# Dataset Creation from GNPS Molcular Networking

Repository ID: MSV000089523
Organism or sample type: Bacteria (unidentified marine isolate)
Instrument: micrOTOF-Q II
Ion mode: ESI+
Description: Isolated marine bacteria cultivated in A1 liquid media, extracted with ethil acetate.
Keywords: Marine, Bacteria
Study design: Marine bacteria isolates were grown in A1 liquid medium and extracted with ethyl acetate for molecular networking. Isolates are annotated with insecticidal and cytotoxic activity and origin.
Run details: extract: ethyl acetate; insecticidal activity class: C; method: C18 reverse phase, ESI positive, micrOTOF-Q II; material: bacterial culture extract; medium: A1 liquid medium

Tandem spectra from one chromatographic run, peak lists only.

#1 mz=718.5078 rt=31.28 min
strong (>30%): 718.5064
medium (5-30%): 133.0857 295.1520 308.2477 716.5451
weak (<5%): 91.0503 115.0838 117.0804 143.1068 163.0742 285.2778 291.2222 309.2776 349.2787 365.3604 411.3644 419.2958 545.3882 683.9028 701.4742 702.5318 714.6849

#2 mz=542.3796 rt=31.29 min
strong (>30%): 371.2941
medium (5-30%): 107.0787 109.1010 283.2611 284.2594 372.2950 373.3022 540.5102
weak (<5%): 136.1183 285.2773 292.0500 310.0653 319.2646 321.2482 323.0489 324.7057 327.2059 374.3164 412.3084 426.1190 427.1198 507.3364

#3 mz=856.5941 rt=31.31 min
strong (>30%): 97.0934 109.1019 117.0916 133.0892 295.6959 307.2629 316.1129 331.1606 335.2555 341.2056 371.2312 373.2832 395.7697 423.3028 424.9508 427.3363 529.9031 554.4439 563.3475 779.2457 849.1201 854.6152

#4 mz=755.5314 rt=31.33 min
strong (>30%): 755.5266
medium (5-30%): 117.0898 133.0862 307.2563 309.1963 311.2833 313.3066 318.2119 339.7110 341.7774 342.2769 353.2240 357.3377 363.7821 377.1966 385.7952 397.2370 476.2985 634.9116 747.0060 747.5434 748.0147

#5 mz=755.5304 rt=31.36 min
strong (>30%): 747.5154 755.5298
medium (5-30%): 117.0903 133.0844 265.1604 287.1678 309.1925 313.3087 317.7076 319.7621 339.7171 341.7750 344.2448 353.2155 357.3310 363.7861 366.2508 385.7988 397.2395 634.8826 747.0192 748.0198

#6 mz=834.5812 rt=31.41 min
strong (>30%): 89.0636 97.1001 107.0782 109.0966 129.0990 133.0808 210.1458 265.1713 295.2122 295.6945 302.2097 331.1636 339.3167 355.2830 383.3632 386.7878 395.2386 423.2948 614.0078 818.6023 827.0685 834.5708

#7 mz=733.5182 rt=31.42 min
strong (>30%): 733.5139
medium (5-30%): 117.0882 133.0856 269.2849 295.6900 309.1934 313.3100 317.7057 319.7532 335.7663 341.7772 357.3339 363.7865 364.7745 397.2563 591.5278 612.8757 696.4334 724.9982 725.5050 726.0040 731.5657

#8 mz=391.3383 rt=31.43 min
strong (>30%): 101.0591 108.0386 116.0596 121.0212 149.0192 261.2496 283.2647 284.2753 295.1856 301.2516 313.2625 315.2068 330.2933 335.2847 349.1843 356.2338 362.1152 374.3657 375.3865 377.3095 389.2200
medium (5-30%): 389.3696

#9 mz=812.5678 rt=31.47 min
strong (>30%): 117.0923 133.0889 265.1585 273.1874 274.1711 309.1844 331.2123 339.3112 383.3466 389.2554 429.2816 447.2920 505.3307 506.3347 563.3807 679.4576 680.4552 735.4768 737.5085 796.5645 804.5663 805.0719

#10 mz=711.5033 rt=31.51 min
strong (>30%): 133.0830 313.3087 341.7739 357.3355 363.7861 702.9788 703.4988 703.9941 711.5069
medium (5-30%): 89.0520 117.0931 130.0376 265.1729 290.7262 295.6887 309.1929 314.3031 319.7537 339.7140 353.2229 364.2866 385.8212

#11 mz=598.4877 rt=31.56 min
strong (>30%): 598.4856
medium (5-30%): 301.2720 411.3595
weak (<5%): 117.0878 257.2441 265.1629 279.1678 283.1680 302.2794 303.2711 323.2057 327.2218 345.3059 412.3644 413.3578 433.3502 449.3456 451.3547 491.3871 581.4838 582.4636 583.4639

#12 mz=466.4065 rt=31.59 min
strong (>30%): 285.2783 286.2755 391.3410 449.3851
medium (5-30%): 89.0560 97.0896 101.0685 133.0860 139.1539 283.1749 287.7860 293.2867 329.3114 331.3118 388.3310 389.3200 392.3477 423.3632 431.3609 450.3866 451.3521 464.3149

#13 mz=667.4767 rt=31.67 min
strong (>30%): 117.0883 133.0852 265.1652 276.1667 283.2635 309.1904 311.2824 313.3083 353.2190 357.3330 658.9669 659.4669 667.4826
medium (5-30%): 121.0951 274.1766 295.6984 314.3110 363.7776 364.2872 367.3561 397.2390 577.4535

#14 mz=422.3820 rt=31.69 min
strong (>30%): 405.3575
medium (5-30%): 98.0725 103.0725 104.0748 111.1128 117.1002 133.0826 205.0415 271.2655 272.2654 285.2747 286.2792 329.3055 347.3202 387.3347 406.3562
weak (<5%): 71.0808 95.0821 127.1472 235.2285 327.3017 420.3788

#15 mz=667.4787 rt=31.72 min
strong (>30%): 117.0891 133.0861 265.1662 309.1947 313.3091 357.3343 546.8376 658.9658 659.4626 667.4737
medium (5-30%): 89.0549 314.3187 341.7767 342.2763 353.2233 358.3431 363.7847 377.2173 397.2381 538.3221 547.3387 659.9724

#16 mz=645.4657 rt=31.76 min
strong (>30%): 117.0878 133.0831 265.1753 309.1947 313.3087 327.2004 341.7799 353.2158 357.3386 358.3401 397.2394 636.9547 645.4651
medium (5-30%): 283.1743 322.2515 342.2712 377.2061 401.3625 507.4191 524.8055 637.4408 637.9610

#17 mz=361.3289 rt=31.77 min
strong (>30%): 312.2256 315.2876 330.2372 331.2440 347.3145
medium (5-30%): 89.0546 95.0814 103.0511 107.0704 117.0820 131.1012 147.0970 247.1992 261.1772 261.2438 276.1642 284.2763 303.2674 314.2365 314.3167 319.1264 345.2407

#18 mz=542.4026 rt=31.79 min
strong (>30%): 91.0529 327.2018 525.3706
medium (5-30%): 92.0480 99.1128 117.0801 163.0737 292.0517 295.1482 301.2648 328.2094 329.2202 339.1664 357.2038 358.1866 407.3607 523.4127 526.3919 527.3892 539.5957 540.3702 540.5522

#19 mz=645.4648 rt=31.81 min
strong (>30%): 117.0876 133.0840 265.1630 309.1922 313.3112 353.2185 357.3359 636.9470 645.4691
medium (5-30%): 111.1131 283.1854 314.3133 341.7716 342.2851 344.2466 358.3415 371.2202 397.2470 441.2716 516.3045 524.8235 637.4424

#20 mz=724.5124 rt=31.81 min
strong (>30%): 133.0840 716.5049 724.5096
medium (5-30%): 95.0821 97.0959 117.0888 265.1648 295.6951 317.7062 339.3270 353.2218 354.7808 379.2637 383.3500 388.2470 590.8503 591.3598 715.9939 717.0080 718.4850 718.9865 722.4965

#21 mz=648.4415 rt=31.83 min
strong (>30%): 133.0883 309.1896 309.2739 313.3046 357.3336 645.9628 648.4432
medium (5-30%): 117.0849 265.1682 283.1841 289.7390 300.2208 314.3138 327.1985 333.1931 341.7694 344.2545 353.2311 377.2133 637.9405 639.9319 645.4669

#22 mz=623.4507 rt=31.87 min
strong (>30%): 117.0893 133.0830 265.1614 313.3074 357.3374 397.2427 614.9385 623.4521
medium (5-30%): 295.6822 300.2261 309.1896 311.2329 314.3079 319.7575 327.2055 341.7733 353.2188 358.3364 463.3958 502.8231 503.3087 615.4337

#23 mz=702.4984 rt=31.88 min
strong (>30%): 133.0861 339.3257 383.3509 568.8474 693.9852 694.4733 702.5005
medium (5-30%): 95.0823 109.0992 117.0915 131.0704 265.1625 309.1931 327.2002 353.2141 354.7843 377.2915 398.8154 441.2691 694.9853 696.4663 700.5516

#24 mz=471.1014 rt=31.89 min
strong (>30%): 471.1033
medium (5-30%): 116.0537 286.0332 469.3409
weak (<5%): 105.0413 233.8609 270.0299 288.0194 299.2406 317.9976 327.3160 398.2083 402.3773 419.3748 427.9665 435.2895 437.3367 451.3680 452.3750 455.3401 468.5126 469.0982

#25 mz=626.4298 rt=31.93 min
strong (>30%): 355.0694 371.0981 372.1027
medium (5-30%): 133.0859 281.0519 285.0063 297.0826 299.0606 300.0614 309.2020 313.3030 353.2147 356.0736 357.3344 359.0364 371.2270 373.0929 397.2395 415.2495 429.0862 445.1200 446.1213

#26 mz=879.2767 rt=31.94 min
strong (>30%): 471.1054 473.1028
medium (5-30%): 116.0513 472.1067 474.1070 475.1043

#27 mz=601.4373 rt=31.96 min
strong (>30%): 133.0837 313.3109 353.2186 357.3346
medium (5-30%): 117.0900 265.1657 283.1765 309.1908 341.7741 358.3356 371.2285 377.2066 397.2376 419.3643 441.2625 472.2963 472.7764 486.2982 547.3392 591.3562 601.4412

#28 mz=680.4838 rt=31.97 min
strong (>30%): 95.0807 109.0980 111.1161 117.0875 133.0834 309.1941 339.3257 353.2179 383.3494 546.8397 547.3372 671.9693 672.4756 672.9764 680.4816
medium (5-30%): 97.0964 265.1608 283.1726 295.6915 317.7017 393.2044 397.2448

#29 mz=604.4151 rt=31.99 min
strong (>30%): 133.0871 309.2692 313.3092 357.3318 397.2347
medium (5-30%): 97.1026 117.0894 254.1375 283.1736 314.3170 333.1911 344.2433 353.2123 371.2196 377.2128 421.2361 441.2903 591.3497 592.3538 595.4009 602.4544 604.4088

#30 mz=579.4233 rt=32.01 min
strong (>30%): 133.0861 309.1864 313.3074 357.3380
medium (5-30%): 117.0924 265.1621 269.2768 289.2317 299.2915 300.2282 311.2390 327.1973 353.2191 377.2264 397.2448 441.2851 458.7818 485.3022 503.3030 547.3251 564.3701 570.9137
